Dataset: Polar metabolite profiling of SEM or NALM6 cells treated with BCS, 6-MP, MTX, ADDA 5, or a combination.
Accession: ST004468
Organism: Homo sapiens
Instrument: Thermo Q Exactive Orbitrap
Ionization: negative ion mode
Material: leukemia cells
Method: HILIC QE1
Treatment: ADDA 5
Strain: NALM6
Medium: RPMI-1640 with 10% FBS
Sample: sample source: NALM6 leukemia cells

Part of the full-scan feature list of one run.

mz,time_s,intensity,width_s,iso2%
249.026,496,4.3e5,5,-
262.077,496,4.2e5,5,-
173.010,498,7.4e6,18,-
349.042,498,8.0e5,11,-
109.041,498,6.5e5,13,-
136.033,498,6.0e5,8,-
265.021,498,4.2e5,5,-
261.073,500,7.4e6,3,-
607.939,500,6.7e6,6,-
358.047,500,6.4e6,3,-
306.986,500,5.9e6,3,-
257.982,500,4.9e6,4,16
360.047,500,3.6e6,8,-
277.057,500,2.4e6,3,-
199.982,500,2.3e6,8,-
435.079,500,1.9e6,5,-
375.003,500,1.9e6,6,-
393.049,500,1.8e6,4,-
393.014,500,1.7e6,4,-
409.100,500,1.7e6,5,-
234.992,500,1.4e6,8,-
327.048,500,1.3e6,4,-
365.037,500,1.2e6,12,-
255.233,500,9.9e5,5,-
303.967,500,9.1e5,6,-
570.998,500,8.8e5,18,-
366.069,500,8.7e5,5,-
364.991,500,8.6e5,5,-
292.068,500,8.6e5,5,-
348.057,500,8.2e5,5,-
263.002,500,7.6e5,8,-
432.061,500,7.5e5,11,-
334.077,500,7.4e5,6,-
392.052,500,6.8e5,5,-
456.026,500,6.7e5,5,-
332.076,500,6.1e5,5,-
302.052,500,5.4e5,5,-
595.923,500,5.3e5,5,-
338.073,500,5.2e5,5,-
476.052,500,5.2e5,5,-
